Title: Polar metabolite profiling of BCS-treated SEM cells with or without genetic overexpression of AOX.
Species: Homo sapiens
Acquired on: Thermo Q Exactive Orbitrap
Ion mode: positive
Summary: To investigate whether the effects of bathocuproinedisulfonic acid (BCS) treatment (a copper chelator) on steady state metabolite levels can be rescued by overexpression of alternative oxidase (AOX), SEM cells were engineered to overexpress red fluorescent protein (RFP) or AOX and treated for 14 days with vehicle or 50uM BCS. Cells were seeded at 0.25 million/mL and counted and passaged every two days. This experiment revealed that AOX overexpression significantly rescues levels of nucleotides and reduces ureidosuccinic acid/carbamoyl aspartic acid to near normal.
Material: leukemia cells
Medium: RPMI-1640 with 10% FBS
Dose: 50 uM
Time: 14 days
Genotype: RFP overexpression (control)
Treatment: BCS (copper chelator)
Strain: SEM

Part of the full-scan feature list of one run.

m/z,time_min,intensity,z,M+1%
251.184,2.09,3.8e6,1,13
211.096,2.09,2.5e6,1,13
380.161,2.09,1.6e6,1,23
178.122,2.09,1.6e6,-,-
163.132,2.09,1.1e6,-,-
496.338,2.12,1.6e6,1,25
250.062,2.12,1.1e6,-,-
473.081,2.12,7.2e5,1,24
240.195,2.12,6.4e5,-,-
258.205,2.12,5.8e5,-,-
216.195,2.14,2.7e6,1,12
520.331,2.14,6.7e5,-,-
815.691,2.14,6.2e5,1,45
309.125,2.14,5.9e5,-,-
237.169,2.17,1.3e6,-,-
476.304,2.17,8.2e5,1,24
226.179,2.19,9.2e7,1,14
244.190,2.19,5.8e7,1,14
198.185,2.19,4.1e6,1,14
180.174,2.19,3.1e6,1,14
289.247,2.19,3.1e6,1,16
266.172,2.19,3.0e6,-,-
208.169,2.19,2.5e6,1,9
302.242,2.19,1.9e6,1,16
287.232,2.19,1.4e6,1,17
163.148,2.19,1.2e6,-,-
181.158,2.19,1.1e6,-,-
432.277,2.19,9.9e5,1,19
227.164,2.19,9.1e5,-,-
245.174,2.19,5.8e5,-,-
459.066,2.22,1.3e7,1,24
228.159,2.22,7.1e6,1,13
343.293,2.22,9.2e5,1,27
236.046,2.22,8.8e5,-,-
243.206,2.22,8.3e5,-,-
269.099,2.22,5.8e5,1,21
193.143,2.24,1.7e6,1,9
388.252,2.24,1.5e6,1,17
344.226,2.27,1.9e6,-,-
135.101,2.27,1.6e6,-,-
212.164,2.29,1.3e7,1,12
230.174,2.29,5.7e6,1,11
249.134,2.29,1.9e6,-,-
184.169,2.29,8.2e5,-,-
166.159,2.29,6.2e5,-,-
300.200,2.32,4.3e6,1,14
222.031,2.32,3.4e6,1,10
445.050,2.32,2.9e6,1,25
283.174,2.32,2.6e6,1,12
427.093,2.32,1.5e6,1,24
310.247,2.32,1.2e6,-,-
190.118,2.32,1.0e6,-,-
240.159,2.32,7.7e5,-,-
357.236,2.32,7.6e5,-,-
260.185,2.32,6.0e5,-,-
239.148,2.34,1.8e7,1,11
192.159,2.34,1.3e7,1,10
239.066,2.34,6.3e6,1,12
198.148,2.34,4.7e6,1,12
256.175,2.34,4.6e6,1,9
238.082,2.34,4.1e6,1,11
400.241,2.34,2.4e6,1,20
216.159,2.34,1.7e6,-,-
325.101,2.34,1.6e6,1,15
404.073,2.34,1.2e6,1,12
365.006,2.34,7.2e5,-,-
521.082,2.37,3.9e6,1,29
431.034,2.37,1.2e6,1,23
195.122,2.39,8.3e6,1,9
118.086,2.39,1.4e6,1,6
114.091,2.52,2.8e6,1,8
181.026,2.57,1.0e6,-,-
167.081,2.59,4.7e6,1,9
138.091,2.67,2.5e6,1,8
172.133,2.69,1.0e6,1,9
151.096,2.74,5.5e6,1,7
168.123,2.74,1.4e6,1,7
166.097,2.82,1.1e7,-,-
366.073,2.82,8.8e5,1,17
124.063,2.82,7.9e5,1,6
521.082,2.92,2.8e6,1,31
304.298,2.92,9.3e5,1,23
166.097,2.97,2.9e7,1,9
183.076,2.97,5.0e6,1,9
102.055,2.97,4.2e6,1,4
201.087,2.97,2.3e6,1,9
149.071,2.97,2.1e6,1,11
190.097,2.97,9.9e5,1,11
256.092,3.00,8.4e5,1,11
155.081,3.05,1.1e6,1,8
144.982,3.05,8.8e5,-,-
123.055,3.10,3.4e6,1,7
417.019,3.10,1.8e6,1,22
170.117,3.25,1.2e6,1,10
482.903,3.32,1.3e6,-,-
910.843,3.32,6.6e5,-,-
594.039,3.35,8.4e5,1,27
878.869,3.42,2.3e6,1,38
311.072,3.42,1.4e6,1,13
466.905,3.44,3.0e6,1,17
252.108,3.47,6.6e5,1,14
88.075,3.49,8.1e5,1,5
289.091,3.52,1.2e7,1,13
127.039,3.52,8.6e6,1,6
101.071,3.54,1.7e7,1,4
450.931,3.54,9.7e6,1,17
185.092,3.54,8.5e6,1,9
170.081,3.61,3.0e6,1,9
873.913,3.61,1.4e6,1,36
846.895,3.64,6.4e5,1,34
113.071,3.69,5.9e5,-,-
477.948,3.71,5.5e6,1,17
445.976,3.74,9.3e7,1,19
232.154,3.74,2.1e6,1,12
410.938,3.74,1.3e6,-,-
118.086,3.74,1.1e6,-,-
230.065,4.01,6.0e5,1,11
445.950,4.01,5.8e5,-,-
118.086,4.05,1.1e6,-,-
180.086,4.08,1.3e6,1,8
257.076,4.15,1.2e7,1,10
343.111,4.15,9.7e5,1,15
114.091,4.18,9.1e5,-,-
114.091,4.32,7.1e5,-,-
136.061,4.42,7.7e6,1,6
117.085,4.49,9.0e5,-,-
220.117,4.62,3.0e6,1,10
289.054,4.62,2.6e6,1,12
114.066,4.62,2.3e6,1,5
117.085,4.62,2.0e6,-,-
148.060,4.66,1.9e6,-,-
187.180,4.71,6.3e5,1,10
117.085,4.74,1.0e6,-,-
114.091,4.76,7.3e5,-,-
148.060,4.91,2.1e6,-,-
88.075,4.91,1.3e6,-,-
88.075,4.98,1.5e6,1,5
166.086,5.05,1.0e7,1,10
120.080,5.05,4.1e6,1,8
175.110,5.05,1.8e6,-,-
176.113,5.08,2.4e7,-,-
129.104,5.08,1.2e7,-,-
128.101,5.08,9.2e5,-,-
114.091,5.08,6.9e5,-,-
185.092,5.18,9.1e5,-,-
130.159,5.20,2.0e6,1,10
158.117,5.35,4.6e6,1,9
140.107,5.35,7.8e5,1,9
809.971,5.47,1.1e7,1,36
86.096,5.47,9.8e5,-,-
414.003,5.54,1.6e8,1,18
139.119,5.57,9.3e6,-,-
378.967,5.57,1.9e6,1,16
413.981,5.59,1.3e6,-,-
413.975,5.59,1.2e6,1,15
812.971,5.59,6.9e5,-,-
139.119,5.66,1.5e7,-,-
353.115,5.69,3.4e6,1,18
415.096,5.69,1.5e6,1,17
431.091,5.69,1.2e6,1,18
364.987,5.71,2.0e6,1,14
351.008,5.74,2.1e6,-,-
336.022,5.74,1.0e6,-,-
367.003,5.74,9.8e5,1,16
337.030,5.76,6.7e6,1,14
168.011,5.76,3.1e6,1,7
301.047,5.76,2.7e6,1,13
335.014,5.76,9.5e5,-,-
212.095,5.79,5.5e6,1,7
418.959,5.79,4.7e6,1,16
127.061,5.79,3.8e6,1,4
814.927,5.79,2.0e6,1,33
319.019,5.79,1.7e6,1,15
434.933,5.81,1.1e6,1,16
204.122,5.84,3.7e6,1,9
185.092,5.88,9.7e5,-,-
228.195,5.88,8.8e5,-,-
144.982,5.88,7.4e5,-,-
239.138,5.88,6.3e5,1,12
114.091,5.91,9.4e5,-,-
139.119,5.93,2.1e7,-,-
86.096,5.93,7.2e6,-,-
231.097,5.96,6.8e5,-,-
118.086,5.98,3.0e7,1,6
120.065,5.98,3.8e6,-,-
127.072,5.98,5.8e5,-,-
445.976,6.01,7.0e5,-,-
86.096,6.03,9.1e6,1,5
132.102,6.06,3.0e7,1,8
139.119,6.06,2.6e7,1,0
138.115,6.06,9.0e5,-,-
92.110,6.08,6.2e6,-,-
171.112,6.08,1.6e6,-,-
133.072,6.11,9.2e5,-,-
100.112,6.11,6.2e5,-,-
120.065,6.13,5.7e6,-,-
150.058,6.16,1.7e6,-,-
120.065,6.20,6.7e6,1,5
130.159,6.20,1.5e6,1,9
102.055,6.28,9.6e6,-,-
188.070,6.33,5.2e6,1,12
205.097,6.33,4.5e6,1,12
155.068,6.33,1.1e6,-,-
156.072,6.35,2.5e7,-,-
150.058,6.35,8.7e6,1,6
138.048,6.35,8.0e6,-,-
133.031,6.35,3.2e6,1,5
109.063,6.35,1.3e6,-,-
158.067,6.35,1.1e6,-,-
203.102,6.35,1.1e6,1,9
102.127,6.70,8.9e5,1,7
113.107,6.73,1.3e6,1,6
152.056,6.73,1.2e6,1,5
158.154,6.91,1.1e6,1,9
203.138,6.96,6.2e5,1,10
129.102,6.98,2.1e6,1,6
165.050,7.03,7.1e5,1,12
120.065,7.06,1.0e7,1,5
173.201,7.06,1.0e6,1,10
88.112,7.11,2.3e6,1,5
388.985,7.16,1.8e6,1,17
245.076,7.16,7.3e5,1,8
404.959,7.16,6.3e5,1,18
230.186,7.16,6.1e5,1,11
139.050,7.16,6.0e5,-,-
257.076,7.18,7.2e6,1,11
124.100,7.18,6.3e6,-,-
118.086,7.18,5.9e6,1,6
77.091,7.18,2.1e6,-,-
256.092,7.18,1.8e6,1,9
282.082,7.18,1.7e6,1,10
72.081,7.18,8.8e5,-,-
191.102,7.18,8.2e5,-,-
167.081,7.18,6.7e5,-,-
205.118,7.18,5.9e5,-,-
70.065,7.21,2.5e6,-,-
275.087,7.21,2.2e6,1,12
303.081,7.21,1.2e6,1,13
170.092,7.23,2.2e6,1,8
88.075,7.26,1.3e6,1,4
117.074,7.28,8.8e6,1,2
156.101,7.28,6.4e5,1,8
116.070,7.31,1.5e8,1,0
122.084,7.31,3.3e7,-,-
75.075,7.31,1.9e6,-,-
378.137,7.33,4.0e6,1,17
121.081,7.33,1.1e6,-,-
263.075,7.36,5.1e6,1,11
245.065,7.36,1.4e6,1,11
116.067,7.36,8.4e5,-,-
384.151,7.36,7.8e5,1,12
130.159,7.43,9.4e5,1,11
247.092,7.48,6.0e5,-,-
165.054,7.51,3.2e6,1,9
192.108,7.53,2.6e7,-,-
182.081,7.53,1.2e7,1,10
174.084,7.53,5.9e6,-,-
145.099,7.53,5.1e6,-,-
136.075,7.53,3.3e6,1,9
130.067,7.53,1.7e6,-,-
191.105,7.53,1.7e6,-,-
156.074,7.53,1.0e6,-,-
127.076,7.53,9.8e5,-,-
123.044,7.53,9.3e5,1,10
454.175,7.53,8.9e5,1,11
120.065,7.56,2.6e6,-,-
256.092,7.58,9.2e6,1,11
170.092,7.58,2.3e6,1,7
206.102,7.61,3.1e6,1,9
120.065,7.78,3.6e6,1,4
162.112,7.83,1.1e7,1,8
274.103,7.83,1.0e6,1,10
146.117,7.89,2.3e6,1,7
175.107,8.04,1.9e6,1,7
166.053,8.09,4.7e6,1,5
74.096,8.09,2.7e6,1,5
198.089,8.09,7.1e5,-,-
203.066,8.11,1.2e6,1,8
172.067,8.11,9.6e5,-,-
106.086,8.14,7.7e5,-,-
306.128,8.16,6.0e5,1,15
204.086,8.21,2.1e6,1,7
247.057,8.24,8.0e6,1,6
269.039,8.24,2.4e6,1,7
438.098,8.24,1.3e6,1,14
174.039,8.26,9.5e6,1,6
323.011,8.26,5.6e6,1,7
190.034,8.26,1.6e6,1,5
202.034,8.26,1.6e6,-,-
319.003,8.26,1.4e6,1,15
344.992,8.26,1.0e6,1,9
155.045,8.26,8.8e5,-,-
338.340,8.26,8.7e5,1,24
319.018,8.26,8.5e5,1,15
232.081,8.26,7.7e5,1,9
146.044,8.26,7.7e5,-,-
344.089,8.26,7.6e5,1,21
205.068,8.26,6.9e5,-,-
130.050,8.26,6.3e5,-,-
192.050,8.29,5.8e7,1,7
212.095,8.29,1.9e7,1,7
337.030,8.29,2.4e6,1,15
711.063,8.29,2.3e6,1,7
210.060,8.29,2.3e6,1,6
715.057,8.29,2.3e6,1,6
338.048,8.29,2.1e6,-,-
340.045,8.29,1.7e6,-,-
104.070,8.29,1.6e6,1,5
214.032,8.29,1.6e6,1,7
225.071,8.29,1.6e6,1,5
209.076,8.29,1.4e6,1,7
709.066,8.29,1.2e6,1,8
208.045,8.29,1.1e6,-,-
336.052,8.29,1.0e6,-,-
257.076,8.29,1.0e6,1,10
191.066,8.29,9.0e5,1,7
173.055,8.29,8.6e5,-,-
446.051,8.29,8.4e5,-,-
177.043,8.29,8.3e5,-,-
156.029,8.29,8.3e5,-,-
148.060,8.29,8.1e5,-,-
444.054,8.29,8.0e5,-,-
179.040,8.29,7.6e5,-,-
239.138,8.29,7.6e5,1,15
342.042,8.29,7.0e5,-,-
250.091,8.29,6.7e5,1,13
448.048,8.29,6.2e5,-,-
285.046,8.29,6.0e5,-,-
499.055,8.29,5.8e5,-,-
232.042,8.34,3.7e6,1,7
230.026,8.34,1.4e6,1,7
319.075,8.36,5.7e5,1,15
258.109,8.41,7.3e5,1,8
141.999,8.51,7.0e5,-,-
203.066,8.59,1.0e6,1,7
332.093,8.59,6.3e5,1,11
165.087,8.62,9.8e6,-,-
120.065,8.62,9.0e6,1,4
102.055,8.62,1.6e6,1,5
74.060,8.62,9.8e5,-,-
125.076,8.64,5.7e6,-,-
156.076,8.64,5.0e6,-,-
310.112,8.64,8.6e5,1,12
107.065,8.64,7.6e5,-,-
78.067,8.64,7.5e5,-,-
118.079,8.69,2.1e6,-,-
156.076,8.72,9.3e6,1,7
165.087,8.74,2.1e7,-,-
164.084,8.74,9.3e5,-,-
110.071,8.74,5.8e5,-,-
132.065,8.77,6.2e7,1,0
132.076,8.77,1.9e7,1,5
133.068,8.77,3.7e6,1,3
86.060,8.77,1.4e6,1,5
355.066,8.77,9.2e5,1,12
94.062,8.77,8.7e5,-,-
104.107,8.82,1.1e7,1,5
90.055,8.82,4.5e6,-,-
189.196,8.82,1.4e6,1,10
251.123,8.84,7.4e5,1,12
280.091,8.84,6.4e5,1,25
126.021,8.84,5.8e5,-,-
441.160,8.87,3.0e7,1,21
258.109,8.89,8.4e7,1,9
94.062,8.89,4.1e6,-,-
249.107,8.89,1.2e6,1,11
129.065,8.89,9.0e5,-,-
165.087,8.91,2.0e7,-,-
90.055,8.91,8.3e6,1,3
156.076,8.91,8.1e6,-,-
232.042,8.91,3.1e6,1,7
174.039,8.91,2.0e6,-,-
231.097,8.91,9.8e5,-,-
230.026,8.91,9.5e5,-,-
666.127,8.94,1.6e6,1,26
319.018,8.94,1.5e6,1,14
192.050,8.96,6.1e6,1,7
337.029,8.96,4.7e6,1,14
345.054,8.96,1.2e6,1,15
333.568,8.96,6.9e5,-,-
126.022,8.99,2.5e7,1,2
174.039,8.99,3.3e6,1,7
368.080,8.99,2.2e6,-,-
251.036,8.99,1.8e6,-,-
210.060,8.99,1.3e6,-,-
373.035,8.99,9.5e5,-,-
394.076,8.99,7.9e5,1,14
148.003,8.99,6.9e5,-,-
338.340,8.99,6.0e5,1,27
129.018,9.01,6.0e6,1,6
95.012,9.01,3.8e6,1,6
111.007,9.01,6.9e5,-,-
85.028,9.01,6.6e5,-,-
141.018,9.04,9.8e6,1,7
110.027,9.04,2.5e6,-,-
159.028,9.04,1.1e6,-,-
323.093,9.04,8.8e5,-,-
177.039,9.06,4.1e7,1,7
84.044,9.06,3.9e6,-,-
136.061,9.06,9.3e5,-,-
